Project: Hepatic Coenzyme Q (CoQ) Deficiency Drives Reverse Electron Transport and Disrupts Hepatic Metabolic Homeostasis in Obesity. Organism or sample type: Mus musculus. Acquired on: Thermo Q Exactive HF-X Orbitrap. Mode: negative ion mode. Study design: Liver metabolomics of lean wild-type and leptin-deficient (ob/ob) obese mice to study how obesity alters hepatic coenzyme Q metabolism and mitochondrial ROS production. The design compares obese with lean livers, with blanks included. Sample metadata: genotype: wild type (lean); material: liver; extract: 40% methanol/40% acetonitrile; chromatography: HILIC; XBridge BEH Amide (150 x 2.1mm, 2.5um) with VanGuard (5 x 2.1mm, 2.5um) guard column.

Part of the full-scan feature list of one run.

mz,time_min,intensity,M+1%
456.996,2.11,2.4e4,-
232.925,2.11,2.1e4,-
387.026,2.11,2.1e4,-
141.109,2.11,1.8e4,-
132.924,2.11,1.5e4,-
189.113,2.11,1.4e4,-
381.009,2.13,8.0e4,-
204.971,2.13,5.0e4,-
196.995,2.13,4.7e4,-
174.955,2.13,2.9e4,-
140.925,2.13,2.4e4,-
134.780,2.13,2.1e4,-
195.906,2.13,1.8e4,-
227.068,2.15,1.5e5,-
530.279,2.15,5.3e4,-
287.089,2.15,4.1e4,-
263.044,2.15,3.3e4,-
142.996,2.15,2.4e4,-
114.934,2.15,1.9e4,-
140.987,2.18,3.1e4,-
194.906,2.20,1.1e5,-
178.944,2.20,4.4e4,-
181.917,2.20,4.3e4,-
467.302,2.20,2.4e4,-
407.281,2.20,2.2e4,-
180.943,2.20,1.4e4,-
365.234,2.20,1.3e4,-
495.260,2.23,1.1e5,30
414.097,2.23,5.6e4,-
185.007,2.23,3.3e4,-
113.022,2.23,2.8e4,-
362.960,2.23,2.7e4,-
283.029,2.23,1.7e4,-
416.093,2.23,1.6e4,-
90.971,2.23,1.5e4,-
382.013,2.23,1.3e4,-
103.004,2.25,1.5e5,-
165.006,2.25,6.3e4,-
298.926,2.25,4.8e4,-
154.026,2.25,3.6e4,-
134.894,2.25,3.0e4,-
385.861,2.25,2.5e4,-
198.029,2.25,2.2e4,-
149.028,2.25,1.5e4,-
193.036,2.25,1.4e4,-
75.009,2.27,1.5e5,-
277.020,2.27,1.2e5,-
294.047,2.27,7.2e4,-
516.102,2.27,1.8e4,-
180.813,2.27,1.7e4,-
128.918,2.27,1.6e4,-
494.120,2.29,1.1e5,23
586.134,2.29,9.5e4,-
603.160,2.29,4.6e4,-
181.917,2.29,3.9e4,-
221.031,2.29,3.6e4,-
496.100,2.29,3.0e4,-
130.088,2.29,2.7e4,-
364.125,2.29,2.6e4,-
570.106,2.29,2.4e4,-
84.009,2.29,2.0e4,-
165.020,2.29,2.0e4,-
576.123,2.29,1.9e4,-
184.919,2.29,1.8e4,-
176.844,2.29,1.4e4,-
250.057,2.29,1.4e4,-
147.030,2.32,1.2e5,-
253.032,2.32,5.3e4,-
182.922,2.32,4.1e4,-
115.004,2.32,2.9e4,-
251.839,2.32,2.2e4,-
275.052,2.32,1.9e4,-
201.855,2.32,1.8e4,-
346.114,2.32,1.8e4,-
250.064,2.32,1.8e4,-
118.015,2.32,1.8e4,-
135.971,2.32,1.7e4,-
145.014,2.34,1.3e5,6
249.841,2.34,1.2e5,-
180.924,2.34,1.2e5,-
236.005,2.34,1.2e5,8
85.030,2.34,1.1e5,-
256.996,2.34,1.0e5,-
181.010,2.34,1.0e5,-
347.026,2.34,1.0e5,17
158.082,2.34,9.8e4,-
87.009,2.34,9.0e4,-
191.020,2.34,7.8e4,-
176.984,2.34,7.0e4,-
305.023,2.34,6.6e4,-
338.999,2.34,6.4e4,-
276.036,2.34,6.0e4,-
83.014,2.34,5.8e4,-
364.052,2.34,5.7e4,15
258.026,2.34,4.7e4,-
365.037,2.34,4.4e4,-
141.047,2.34,3.8e4,-
263.013,2.34,3.7e4,-
177.041,2.34,3.5e4,-
101.025,2.34,3.4e4,-
